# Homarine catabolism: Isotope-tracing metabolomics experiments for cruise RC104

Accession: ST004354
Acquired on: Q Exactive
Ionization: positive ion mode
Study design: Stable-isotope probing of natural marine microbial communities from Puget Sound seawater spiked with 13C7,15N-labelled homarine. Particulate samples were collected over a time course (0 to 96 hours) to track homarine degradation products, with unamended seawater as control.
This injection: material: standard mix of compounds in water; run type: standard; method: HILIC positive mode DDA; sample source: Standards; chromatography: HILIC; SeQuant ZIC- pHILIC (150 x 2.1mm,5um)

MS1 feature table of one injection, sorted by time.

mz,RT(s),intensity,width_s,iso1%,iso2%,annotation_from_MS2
163.1327,226,1.5e5,13,-,-,
137.0587,226,1.0e5,36,-,-,
119.0353,226,7.6e4,40,-,-,
64.0165,230,1.4e5,52,-,-,
119.0686,230,7.0e4,65,-,-,
84.0579,230,4.8e4,11,-,-,
93.0703,232,6.8e4,39,-,-,
91.0547,233,2.7e5,37,8,-,
165.1147,233,1.5e5,26,-,-,
166.1224,234,3.1e7,41,11,1,C10H16NO+
121.0648,234,4.3e6,40,8,-,C8H9O+
144.0806,234,9.8e4,43,-,-,
201.0881,234,9.2e4,35,13,-,
254.1157,234,6.8e4,31,-,-,
103.0545,236,3.3e5,41,-,-,
167.1196,236,1.1e5,35,-,-,
87.0445,237,7.6e4,30,-,-,
165.5701,237,5.0e4,18,-,-,
166.6777,237,4.5e4,13,-,-,
211.1075,238,1.2e5,44,-,-,
163.1328,242,1.6e5,19,-,-,
118.1228,243,4.3e4,34,-,-,
84.0579,248,4.4e4,24,-,-,
114.0915,250,1.1e5,92,-,-,
107.9671,258,5.9e4,113,-,-,
163.1327,262,1.2e5,19,-,-,
128.9535,262,1.1e5,81,-,-,
318.1655,276,5.0e4,32,-,-,C13H24N3O6+
137.0457,278,5.4e5,22,5,-,
380.1910,279,5.1e4,48,24,-,
172.8833,286,5.2e4,30,-,-,
84.0579,289,4.3e4,18,-,-,
366.2118,290,4.8e4,53,-,-,
137.0456,293,3.2e5,12,-,-,
137.0586,294,3.9e5,7,-,-,
163.1327,294,1.6e5,43,-,-,
233.1514,294,1.0e5,29,-,-,
173.0807,294,9.3e4,43,-,-,
232.1539,298,2.9e7,44,12,1,C11H22NO4+
85.0289,298,2.0e5,48,6,-,
194.0844,299,1.2e5,58,-,-,
266.1230,299,6.3e4,48,-,-,C10H20NO7+
136.0901,299,4.2e4,22,-,-,
137.0586,302,8.3e5,8,-,-,
144.1017,302,5.6e4,43,-,-,
347.1491,302,4.9e4,20,-,-,
349.1436,303,9.6e4,27,-,-,
136.0319,303,5.3e4,18,-,-,
136.0911,303,5.1e4,5,-,-,
94.5459,303,4.2e4,13,-,-,
84.0579,305,4.6e4,12,-,-,
119.0353,306,2.2e5,26,-,-,C5H3N4+
232.1771,306,5.8e4,8,-,-,
231.2421,306,4.1e4,30,-,-,
136.0616,307,5.1e7,29,6,-,C5H6N5+
135.6522,307,9.0e4,9,-,-,
136.4729,307,8.2e4,10,-,-,
233.1512,307,8.1e4,14,-,-,
177.0881,308,7.7e4,22,-,-,
158.0436,308,4.6e4,22,-,-,
109.0511,308,4.4e4,29,-,-,
136.0720,310,1.6e5,9,-,-,
136.0905,310,4.8e4,6,-,-,
62.9824,310,4.6e4,29,-,-,
160.0616,312,9.5e4,26,-,-,
136.1452,314,4.5e4,5,-,-,
84.0579,315,5.4e4,20,-,-,
136.0483,316,2.9e5,9,-,-,
249.1204,317,3.7e5,25,12,-,
115.0633,317,2.0e5,9,-,-,
163.1326,323,1.3e5,24,-,-,
115.0633,325,4.0e5,8,-,-,
114.3818,325,5.6e4,9,-,-,
114.0883,325,4.3e4,19,-,-,
114.0741,326,1.6e5,27,-,-,
114.0584,328,1.7e5,16,-,-,
152.0219,329,5.9e4,33,-,-,
325.1536,329,4.9e4,22,-,-,
115.0633,330,4.8e5,13,4,-,
249.1067,330,9.5e4,20,12,-,
114.0663,331,4.2e7,30,0,-,C4H8N3O+
227.1248,331,2.3e6,23,9,1,C8H15N6O2+
228.1219,331,5.1e4,23,-,-,
115.0696,333,2.0e6,28,2,-,
113.7518,333,6.7e4,8,-,-,
114.3821,333,6.2e4,9,-,-,
136.0482,335,5.5e5,31,-,-,
172.1191,336,4.7e4,31,-,-,
84.0579,339,4.5e4,9,-,-,
136.9941,340,5.8e5,27,3,-,
163.1327,343,1.2e5,16,-,-,
84.0579,346,4.8e4,9,-,-,
163.1327,366,1.1e5,18,-,-,
163.1327,374,1.2e5,13,-,-,
102.0553,376,6.5e5,73,-,-,
61.0404,382,5.2e5,18,1,-,
84.0449,382,4.1e5,73,-,-,
121.0721,382,9.5e4,13,-,-,
146.0811,386,4.9e4,65,-,-,
147.0027,387,9.6e4,81,6,-,
112.0759,388,9.6e4,61,6,-,
107.9671,388,5.4e4,86,-,-,
159.0651,391,4.3e4,28,-,-,
218.1384,392,2.2e7,30,11,1,
85.0289,392,2.6e5,46,6,-,
219.1355,392,8.4e4,30,-,-,
120.0657,392,4.2e4,52,-,-,
148.0603,395,1.6e5,25,-,-,
130.0863,397,3.4e5,69,6,-,C6H12NO2+
220.1451,397,1.1e5,29,18,-,
186.0760,397,7.7e4,6,-,-,C8H12NO4+
60.0815,398,1.3e5,18,10,-,
212.1432,398,5.2e4,127,-,-,
136.0617,401,4.2e5,14,-,-,
207.0614,403,1.9e5,72,13,15,
290.0483,405,5.4e4,66,-,-,
366.1756,411,1.3e5,20,16,-,
225.2071,411,5.4e4,252,-,-,C12H25N4+
338.1442,411,4.3e4,19,-,-,
232.1542,414,6.9e5,6,10,-,C11H22NO4+
136.0617,414,6.4e5,13,-,-,
140.0818,414,4.2e5,6,-,-,
166.1226,414,4.2e5,6,10,-,
186.0761,414,1.7e5,6,-,-,
252.1090,414,1.4e5,6,-,-,
121.0650,414,9.0e4,7,-,-,
163.1328,417,1.1e5,37,-,-,
352.1962,421,1.4e5,28,17,-,C15H30NO8+
217.9857,426,6.5e4,20,-,-,
128.0697,428,2.9e5,6,-,-,
207.0613,431,5.3e4,23,-,-,
144.1018,432,8.7e6,21,8,-,
97.0764,435,7.2e4,179,-,-,
426.1524,436,1.3e5,11,15,7,
128.0697,437,9.3e5,9,-,-,
126.7033,437,5.8e4,23,-,-,
127.4435,437,5.6e4,14,-,-,
311.1261,438,9.3e4,16,-,-,
127.0727,439,4.3e7,21,3,-,
184.0637,439,1.5e7,23,5,4,
104.1073,439,8.0e5,23,6,-,C5H14NO [M]+
85.0514,439,1.9e5,21,-,-,
338.1601,439,1.2e5,29,-,-,
185.0631,439,1.1e5,23,-,-,
201.0902,439,9.8e4,17,-,-,
185.0607,439,4.6e4,20,-,-,
310.1289,440,3.4e6,17,8,4,
229.1215,440,1.4e6,27,7,-,C7H21N2O4S+
340.1547,440,2.6e5,23,17,7,
242.1167,440,1.4e5,21,-,-,
287.1269,440,1.1e5,32,-,-,
389.1019,440,9.3e4,17,21,-,
287.1633,440,6.1e4,14,-,-,
245.1164,442,6.0e4,25,-,-,
127.0987,442,4.2e4,9,-,-,
206.0456,443,6.4e5,26,-,-,
130.0498,443,9.7e4,17,-,-,
72.0814,444,3.7e5,64,-,-,
127.1481,444,5.0e4,11,-,-,
87.0446,444,4.4e4,24,-,-,
209.0770,446,1.8e5,20,8,18,
168.0505,446,5.4e4,24,-,-,
222.0195,448,2.9e5,26,-,-,
127.4439,448,5.0e4,10,-,-,
333.1144,449,6.5e4,14,-,-,
94.5459,449,6.4e4,32,-,-,
148.0426,450,2.4e5,16,-,-,
133.0317,452,1.1e6,17,5,5,C5H9O2S+
104.0532,452,2.4e5,18,5,-,
151.0616,452,2.2e5,18,12,-,
95.0244,452,6.0e4,94,-,-,
150.0582,453,4.5e6,17,0,4,Methionine; C5H11NO2S [M+H]+
336.1648,454,1.3e5,20,-,-,
176.0740,454,6.3e4,16,-,-,
315.1580,454,5.2e4,17,-,-,
158.1175,455,6.5e4,10,-,-,
308.1336,455,5.2e4,20,-,-,
86.0969,457,1.1e6,19,6,-,
190.1073,457,2.2e5,160,-,-,C8H16NO4+
115.9477,457,7.1e4,10,-,-,
254.0805,457,4.5e4,19,-,-,
132.1019,458,3.8e6,19,6,1,C6H14NO2+
250.0507,458,4.7e4,14,-,-,
194.0845,460,2.4e5,192,13,-,
100.9370,461,9.7e4,16,-,-,
163.9810,461,7.9e4,16,-,-,
179.0485,461,6.2e4,15,-,-,
383.3992,461,4.8e4,135,26,-,
339.2639,462,1.3e5,489,-,-,
179.6257,462,1.0e5,11,-,-,
236.1241,462,6.0e4,13,-,-,
179.0045,463,7.1e7,19,5,-,
84.0642,463,3.1e5,129,-,-,
119.9915,463,1.6e5,16,-,-,
60.0645,463,8.0e4,67,-,-,
179.6242,463,7.8e4,9,-,-,
141.9632,463,6.2e4,15,-,-,
145.9945,463,6.1e4,15,-,-,
64.0165,465,2.1e5,50,-,-,
115.9478,465,1.1e5,14,-,-,
